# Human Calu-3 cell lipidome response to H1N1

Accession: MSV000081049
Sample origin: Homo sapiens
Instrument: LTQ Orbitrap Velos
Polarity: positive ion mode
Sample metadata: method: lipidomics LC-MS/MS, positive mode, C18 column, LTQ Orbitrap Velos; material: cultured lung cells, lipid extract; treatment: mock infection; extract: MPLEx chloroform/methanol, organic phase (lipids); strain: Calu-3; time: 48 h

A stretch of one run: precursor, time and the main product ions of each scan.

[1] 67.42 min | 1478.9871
[879.6060,7] [878.5276,28] [877.5344,100] [876.5800,28] [875.5981,22] [859.6528,4] [604.5629,9] [603.5919,37] [602.5468,10] [601.5798,8]

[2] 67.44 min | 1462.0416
[1445.1646,16] [1444.2874,23] [1443.4969,16] [1207.7360,9] [899.5056,11] [887.6250,27] [875.5903,92] [873.6509,10] [871.6078,9] [863.6510,51] [861.5767,100] [859.6022,26] [603.7042,18] [601.5149,17]

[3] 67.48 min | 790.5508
[772.3301,51] [757.3937,22] [747.2837,36] [678.3904,48] [667.5426,21] [666.8195,15] [661.7120,22] [645.8567,17] [644.4680,34] [610.7036,20] [545.7107,16] [392.0312,25] [368.0803,14] [184.1568,100]

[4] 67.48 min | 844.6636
[827.4689,20] [826.5056,47] [785.8080,42] [733.3374,31] [720.8452,63] [698.8456,50] [682.5521,19] [675.4182,24] [659.7502,37] [635.3381,70] [633.3350,19] [593.3136,65] [520.6442,28] [184.0628,100]

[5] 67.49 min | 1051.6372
[995.6877,100] [939.6305,16] [845.6001,3]

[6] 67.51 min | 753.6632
[736.6349,49] [735.5952,73] [710.6210,27] [695.5729,56] [694.8201,19] [655.5835,26] [612.6375,28] [393.3043,90] [392.2572,100] [390.3036,31] [389.3786,18] [365.2851,27] [364.3175,43] [362.3114,35]

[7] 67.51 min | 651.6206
[651.6165,26] [633.6729,11] [313.2698,84] [299.2542,12] [282.3124,10] [257.2446,20] [239.2336,40] [137.1304,12] [125.1308,17] [123.1154,24] [111.1156,61] [109.0998,42] [97.1001,100] [95.0844,55]

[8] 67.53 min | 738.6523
[577.5109,74] [549.4802,22] [521.4487,9] [493.4187,21] [467.4026,19] [465.3876,83] [439.3727,100] [265.2492,15] [239.2336,10] [127.1101,18] [123.1153,7] [109.0999,18] [97.1000,7] [95.0844,18]

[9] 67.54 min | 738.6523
[721.6588,20] [578.1335,3] [577.5003,98] [549.5057,26] [521.4677,11] [495.4489,4] [493.4637,17] [467.4378,19] [465.4142,68] [439.3972,100]

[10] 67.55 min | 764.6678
[747.6882,27] [603.5789,41] [575.5520,38] [547.5323,17] [521.4883,12] [519.4890,8] [493.4577,55] [465.4521,100]

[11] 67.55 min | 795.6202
[742.4474,19] [736.6334,100] [713.5397,50] [699.5713,27] [533.3152,18] [475.5295,22] [469.4901,17] [378.7576,30] [332.2896,22] [307.0756,18] [265.2112,21] [263.1987,23] [213.1206,19] [197.0646,73]

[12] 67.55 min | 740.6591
[681.4722,18] [579.5178,100] [578.5146,45] [577.5071,10] [551.4874,21] [468.4050,12] [467.3945,64] [466.3910,65] [465.3879,25] [441.3780,67] [440.3759,74] [439.3720,32] [146.9795,11] [127.1100,12]

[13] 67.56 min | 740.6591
[723.6642,26] [579.5453,100] [578.5723,54] [577.5688,12] [551.5352,19] [494.4355,11] [469.4365,12] [468.4320,14] [467.4010,47] [466.4292,48] [465.4390,20] [441.3889,58] [440.4121,76] [439.4214,36]

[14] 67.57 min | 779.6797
[763.6985,16] [762.5616,51] [745.8613,34] [737.6891,56] [721.6394,100] [720.6000,18] [656.7633,58] [639.8632,14] [597.5020,50] [532.3054,13] [523.8231,13] [517.5360,18] [392.4314,30] [389.3752,27]

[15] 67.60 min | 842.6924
[824.9708,32] [824.0276,25] [792.8430,12] [786.2057,10] [783.6710,27] [745.1890,9] [696.5254,10] [643.4106,10] [634.5327,14] [602.5984,13] [562.7666,8] [503.1107,8] [332.0169,8] [184.0608,100]

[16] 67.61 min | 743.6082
[743.6063,100] [599.4924,12] [577.5112,16] [549.4804,2] [487.3690,11] [465.3877,15] [461.3539,11] [439.3725,16] [265.2498,3] [239.2340,2] [184.0708,13] [127.1103,3] [109.1000,3] [95.0844,3]

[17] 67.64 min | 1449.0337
[1431.0314,40] [1427.0289,19] [1412.3292,23] [1389.0443,27] [901.3691,21] [876.6047,88] [875.6598,100] [873.5253,35] [849.5940,39] [848.5527,79] [847.5747,68] [804.2435,26] [747.1804,28] [601.6897,36]

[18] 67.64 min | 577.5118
[577.5114,63] [265.2493,20] [239.2337,12] [149.1306,17] [137.1309,14] [135.1152,35] [123.1154,31] [121.0998,36] [111.1157,17] [109.1000,62] [107.0843,12] [97.1001,42] [95.0845,100] [93.0689,12]

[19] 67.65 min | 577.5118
[521.5045,6] [321.2266,25] [313.2629,24] [266.2688,17] [265.1819,100] [247.2424,31] [239.1297,65] [237.2648,5] [165.1824,8] [163.1501,5] [150.9976,11] [149.1022,10] [137.1770,6] [135.1359,15]

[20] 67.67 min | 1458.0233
[1444.0570,61] [1440.3362,82] [1412.7845,41] [1399.2504,84] [1375.7601,47] [957.6174,43] [933.1177,73] [881.5952,91] [835.6172,40] [765.7579,51] [606.5652,58] [604.5391,100] [580.8041,55] [578.7137,87]

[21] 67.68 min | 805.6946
[703.6575,3] [682.6399,8] [375.9332,3] [326.6503,3] [298.8594,3] [186.0750,25] [185.0741,26] [184.0707,100] [152.1054,3] [146.9796,10]

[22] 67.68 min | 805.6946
[790.9600,23] [788.6506,64] [763.7791,25] [747.5568,35] [745.4575,22] [682.7412,100] [607.6306,22] [552.3133,18] [550.9262,37] [533.5842,15] [527.5454,24] [504.5292,14] [488.6664,14] [284.2739,19]

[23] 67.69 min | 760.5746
[742.9027,4] [741.8140,5] [184.0052,100]

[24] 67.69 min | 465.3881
[465.3881,100] [265.2494,22] [247.2391,9] [149.1306,12] [135.1152,24] [127.1103,66] [123.1154,10] [121.0998,22] [111.1156,8] [109.1000,47] [107.0844,6] [97.1001,20] [95.0845,34] [93.0689,6]

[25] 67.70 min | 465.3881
[465.3892,72] [391.4110,13] [321.3504,14] [266.1681,8] [265.2338,100] [247.2372,19] [201.0897,9] [163.0813,5] [151.0814,8] [149.1352,5] [135.0652,12] [127.0447,19] [121.0600,6] [109.0621,9]

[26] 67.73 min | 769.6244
[769.6227,100] [625.5087,11] [603.5268,13] [575.4969,2] [515.4001,2] [493.4202,3] [487.3694,22] [465.3882,25] [265.2495,4] [184.0710,11] [135.1153,2] [127.1103,3] [109.1000,2] [95.0845,2]

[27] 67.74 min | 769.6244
[710.5774,11] [628.5692,5] [625.5698,67] [603.5562,11] [597.5344,11] [569.6099,4] [541.4589,4] [515.4277,11] [487.4103,100] [465.5047,11]

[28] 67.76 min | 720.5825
[702.6471,6] [595.3893,6] [183.9519,100]

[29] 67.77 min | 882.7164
[875.3038,11] [864.7837,67] [864.0920,26] [846.4944,10] [836.4930,10] [823.6761,30] [822.6771,31] [759.6945,12] [741.9550,11] [709.9067,11] [627.9609,11] [626.4271,16] [478.4819,16] [184.0158,100]

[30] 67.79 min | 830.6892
[772.9502,4] [647.7368,3] [589.6430,3] [186.0959,4] [185.0770,7] [184.0232,100]

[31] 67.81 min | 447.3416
[431.1925,11] [430.3010,19] [429.4143,57] [412.4011,5] [404.3736,7] [388.4471,7] [387.3014,21] [373.4500,6] [367.3316,6] [365.0818,5] [307.3205,18] [289.1098,100] [165.2158,7] [141.0805,46]

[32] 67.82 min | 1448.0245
[1430.1512,16] [1383.0978,10] [1373.1029,11] [899.4971,12] [875.6470,78] [873.5774,43] [872.3995,10] [855.4346,11] [849.5389,44] [847.5801,100] [601.6236,26] [599.6183,11] [575.5665,35] [573.5634,18]

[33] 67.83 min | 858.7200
[841.7228,3] [840.7125,5] [799.8412,5] [717.7257,74] [601.6193,5] [576.5149,5] [575.5229,8] [186.0768,7] [185.0169,18] [183.9900,100]

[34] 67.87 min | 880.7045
[862.8822,4] [837.7281,34] [821.6882,75] [820.7188,26] [739.7883,13] [614.5765,5] [184.9688,3] [183.9746,100]

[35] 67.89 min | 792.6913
[775.8958,100] [733.7067,65] [668.7380,81] [647.9127,39] [646.7197,52] [631.6631,69] [612.7393,45] [602.5472,49] [577.6024,49] [548.6339,42] [536.5618,69] [520.5186,50] [493.5367,80] [492.5710,55]

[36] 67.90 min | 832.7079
[815.7144,6] [814.7444,7] [691.7264,42] [647.7075,5] [576.6490,9] [575.5836,4] [355.0193,3] [186.0046,11] [185.0159,29] [184.0316,100]

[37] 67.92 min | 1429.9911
[1398.1495,19] [1369.2836,15] [1363.9974,15] [1170.5979,12] [1148.0822,12] [1117.6321,13] [1110.3059,18] [853.5203,50] [852.5415,100] [851.5786,74] [823.6089,13] [579.6735,39] [578.5852,38] [577.6698,21]

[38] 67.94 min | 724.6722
[706.6969,56] [681.4731,14] [364.2561,39] [361.2688,100] [266.2799,23] [203.1763,18] [164.0060,19] [129.0530,17] [121.0996,15] [120.9647,12] [119.0841,24] [109.0998,10] [95.0844,22] [91.0530,11]

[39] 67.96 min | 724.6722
[707.6639,71] [706.7217,73] [689.6664,100] [682.5527,4] [681.4789,16] [666.4489,9] [583.5555,4] [451.3830,67] [425.4051,3] [423.3477,9] [364.2465,67] [361.2504,22] [341.3288,8] [313.2238,58]

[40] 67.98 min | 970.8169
[953.7804,42] [952.8777,100] [952.0082,53] [927.8091,12] [924.8253,15] [911.7236,20] [910.6364,53] [788.7073,18] [787.6586,12] [712.0007,17] [687.4781,13] [686.4064,15] [537.6681,16] [509.5707,13]

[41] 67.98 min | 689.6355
[689.6335,100] [377.3735,16] [359.3628,6] [349.3423,6] [239.2338,8] [137.1308,12] [135.1151,9] [125.1310,5] [123.1154,24] [121.0998,9] [111.1156,19] [109.1000,43] [97.1001,36] [95.0845,55]

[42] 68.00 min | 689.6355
[672.5576,8] [671.6056,23] [615.6371,16] [433.4162,39] [415.4088,5] [405.3709,14] [378.2727,5] [377.3703,100] [359.3708,20] [349.3334,33] [331.4075,5] [321.3333,7] [265.2460,8] [239.2605,9]

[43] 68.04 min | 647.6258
[647.6255,18] [391.3889,5] [297.2754,7] [239.2342,7] [149.1306,3] [137.1308,6] [135.1153,4] [125.1310,15] [123.1155,13] [121.0997,4] [111.1157,54] [109.1000,19] [97.1002,100] [95.0845,25]

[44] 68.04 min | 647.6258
[391.4005,100] [373.3767,51] [317.3060,3] [297.3552,6] [289.3382,3] [261.2401,4] [233.2293,4] [193.2071,3] [149.0953,3]

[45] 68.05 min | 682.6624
[665.6320,70] [664.8105,100] [655.3375,14] [646.7294,18] [639.3561,13] [623.2295,18] [577.6196,19] [465.8242,13] [452.3715,16] [395.4680,14] [383.3427,25] [369.1587,15] [311.3406,17] [297.3284,13]

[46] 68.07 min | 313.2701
[313.2698,100] [257.2441,22] [239.2339,5] [151.1461,2] [137.1308,4] [123.1153,15] [121.0997,2] [117.0898,4] [111.1156,4] [109.0999,32] [103.0742,9] [101.0585,2] [97.1001,15] [95.0845,56]

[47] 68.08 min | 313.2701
[295.1451,5] [257.1875,100] [239.1671,81] [221.2298,14] [165.1447,7] [151.1607,9] [139.0170,3] [137.0784,9] [123.0617,14] [111.1531,6] [109.0442,16] [95.0488,18] [83.1153,11]

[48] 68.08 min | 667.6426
[667.6464,32] [315.2743,31] [314.2732,63] [313.2696,42] [312.2940,57] [311.2906,85] [240.2369,26] [239.2335,28] [123.1154,23] [111.1154,44] [109.0999,35] [98.1032,30] [97.1001,100] [95.0844,50]

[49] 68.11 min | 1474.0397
[1456.8036,100] [1414.3910,33] [1220.3259,33] [900.0634,31] [882.5115,44] [875.5258,46] [874.5155,64] [853.6102,30] [768.8879,26] [620.6572,58] [602.4218,38] [574.4130,39] [533.3570,31] [415.1320,27]

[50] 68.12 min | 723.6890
[723.6953,100] [714.7852,19] [705.6112,20] [693.7538,14] [681.6250,28] [661.0808,12] [599.6588,21] [577.4987,16] [536.5607,14] [525.4762,9] [440.3661,12] [327.2614,9] [307.2191,16] [299.1684,15]

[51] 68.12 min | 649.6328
[649.6323,21] [239.2332,5] [137.1312,4] [126.1339,5] [125.1309,12] [123.1152,8] [112.1189,25] [111.1155,54] [110.1033,7] [109.0999,19] [98.1034,35] [97.1001,100] [96.0878,8] [95.0844,26]

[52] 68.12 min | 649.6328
[631.6725,5] [393.4003,74] [392.4098,100] [391.3782,39] [375.3951,38] [374.3718,55] [373.3863,25] [298.2906,5] [275.3225,4] [262.2310,5] [234.1799,4] [206.2140,5] [179.1294,4] [151.0782,5]

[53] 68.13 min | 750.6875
[451.4069,3] [339.2853,6] [186.0749,12] [185.0744,24] [184.0709,100] [124.9984,4] [95.0843,5] [93.0688,3]

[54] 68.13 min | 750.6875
[733.5885,76] [715.6962,100] [708.5964,12] [707.5743,4] [654.5034,4] [653.5190,7] [609.6059,4] [605.6711,3] [451.4046,85] [391.3752,4] [390.3227,3] [364.2661,7] [339.2626,43] [184.0202,11]

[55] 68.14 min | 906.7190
[888.9608,13] [887.8369,13] [863.8229,10] [847.6927,48] [846.6370,22] [845.9302,9] [723.6846,7] [650.6144,5] [649.7649,5] [624.5042,7] [592.5836,10] [309.2136,8] [284.1869,7] [183.9726,100]

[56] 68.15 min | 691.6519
[691.6465,55] [339.2847,52] [265.2488,44] [247.2386,20] [184.0712,11] [149.1304,15] [135.1150,27] [125.1308,16] [123.1153,21] [121.0996,24] [111.1155,64] [109.0998,40] [97.1000,100] [95.0844,52]

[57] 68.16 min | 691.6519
[674.6310,9] [673.6898,100] [339.2623,31] [265.3300,4] [184.1008,3]

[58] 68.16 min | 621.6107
[621.6086,100] [297.2747,19] [257.2433,8] [239.2337,32] [155.1778,8] [137.1308,10] [127.1468,10] [123.1154,22] [113.1311,13] [111.1157,15] [109.1000,32] [99.1157,18] [97.1000,29] [95.0845,43]

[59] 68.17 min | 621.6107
[433.1624,36] [381.2834,57] [365.3546,100] [347.3881,74] [309.3421,73] [297.3252,80] [253.2766,38] [239.2601,49] [225.1551,93] [211.2032,77] [197.1208,61] [169.0762,46] [155.1277,31] [141.0854,33]

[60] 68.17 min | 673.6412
[673.6406,17] [323.2906,5] [265.2496,8] [247.2391,5] [149.1307,6] [137.1309,6] [135.1152,10] [125.1310,14] [123.1155,11] [121.0998,12] [111.1157,55] [109.1000,22] [97.1002,100] [95.0846,28]
